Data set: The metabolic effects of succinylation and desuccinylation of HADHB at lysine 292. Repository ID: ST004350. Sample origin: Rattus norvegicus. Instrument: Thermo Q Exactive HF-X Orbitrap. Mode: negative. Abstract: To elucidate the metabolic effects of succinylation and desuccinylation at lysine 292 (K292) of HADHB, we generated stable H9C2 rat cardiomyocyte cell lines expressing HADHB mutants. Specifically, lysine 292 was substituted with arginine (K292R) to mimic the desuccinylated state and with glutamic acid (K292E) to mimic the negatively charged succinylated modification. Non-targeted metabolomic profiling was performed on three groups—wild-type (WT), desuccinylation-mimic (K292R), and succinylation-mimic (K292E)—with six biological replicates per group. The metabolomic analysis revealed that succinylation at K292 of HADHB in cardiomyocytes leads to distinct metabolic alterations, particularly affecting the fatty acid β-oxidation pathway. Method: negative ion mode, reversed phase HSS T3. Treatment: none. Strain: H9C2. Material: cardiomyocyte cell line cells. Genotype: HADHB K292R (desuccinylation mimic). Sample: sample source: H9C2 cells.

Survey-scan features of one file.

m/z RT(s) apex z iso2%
357.0125 415 2.6e6 - -
98.0237 415 2.3e6 - -
132.0555 415 2.3e6 - -
118.0398 415 2.3e6 - -
380.3194 415 2.2e6 - -
120.0555 415 2.1e6 - -
409.0223 415 1.9e6 1 51
157.0504 415 1.7e6 - -
163.0614 415 1.6e6 - -
159.0659 415 1.5e6 - -
97.0397 415 1.4e6 - -
121.0507 415 1.1e6 - -
147.0665 415 8.5e5 - -
299.2577 415 8.5e5 - -
263.1502 415 7.8e5 - -
284.2473 415 6.6e5 - -
499.3338 415 6.6e5 - -
130.0498 415 5.5e5 - -
432.3101 415 5.4e5 - -
433.0641 416 5.0e6 1 23
343.2850 416 1.5e6 - -
505.0482 416 9.8e5 - -
241.0563 416 9.7e5 - -
85.0283 416 8.0e5 - -
444.3140 416 7.5e5 - -
239.1643 416 7.1e5 - -
319.2410 416 6.4e5 - -
356.2625 416 6.2e5 - -
269.0884 416 4.5e5 - -
277.1450 417 2.7e6 - -
251.0596 417 2.6e6 - -
280.0908 417 2.4e6 - -
307.1205 417 2.3e6 1 -
281.0867 417 1.3e6 - -
536.2580 417 8.9e5 - -
330.2641 418 5.9e6 1 -
306.2212 418 3.5e6 - -
230.1539 418 2.9e6 - -
510.9967 418 2.0e6 1 -
331.0975 418 1.3e6 - -
332.1645 418 1.1e6 - -
95.0240 418 9.4e5 - -
137.0345 418 6.9e5 - -
308.2173 418 1.1e6 - -
337.1319 418 1.1e6 - -
284.2224 418 9.7e5 - -
112.9362 418 9.6e5 - -
601.0528 418 9.0e5 - -
353.2687 418 7.4e5 - -
395.2889 418 6.8e5 - -
714.5012 418 5.5e5 - -
617.0827 419 9.7e5 - -
411.1508 419 8.8e5 - -
275.1506 419 7.5e5 - -
333.2193 419 6.3e5 - -
762.5035 419 6.1e5 - -
383.1895 419 5.9e5 - -
190.9477 419 5.3e5 - -
283.2264 420 2.3e6 - -
280.9830 420 2.3e6 - -
174.0143 420 2.2e6 - -
300.1991 420 2.1e6 - -
180.9889 420 1.9e6 - -
504.3058 420 6.0e5 - -
619.2857 421 4.4e6 1 -
244.9842 421 3.4e6 - -
466.2955 421 2.1e6 1 -
211.1702 421 2.0e6 - -
329.2686 421 1.6e6 - -
325.3109 421 1.1e6 - -
376.0387 421 7.0e5 - -
603.0351 421 4.6e5 - -
87.0078 421 5.6e6 - -
527.0269 421 2.4e6 1 -
223.1699 421 1.7e6 - -
482.3057 421 1.0e6 - -
314.2511 421 9.7e5 - -
352.8941 421 9.2e5 - -
147.9991 421 7.0e5 - -
251.1109 421 6.9e5 - -
141.9227 421 5.9e5 - -
96.0081 421 5.5e5 - -
409.1782 421 5.1e5 - -
196.0355 421 4.4e5 - -
205.1593 422 5.4e6 1 -
243.1951 422 2.6e6 1 -
423.0728 422 2.5e6 1 61
350.8963 422 2.0e6 - -
150.0073 422 2.0e6 - -
183.0038 422 1.9e6 - -
387.0964 422 1.4e6 - -
348.8994 422 1.3e6 - -
300.0262 422 8.7e5 - -
263.1311 422 7.6e5 - -
429.3052 422 7.1e5 - -
357.3010 422 7.0e5 - -
157.0132 422 5.8e5 - -
271.1923 422 4.2e5 - -
201.9562 423 2.5e6 - -
107.9844 423 1.6e6 - -
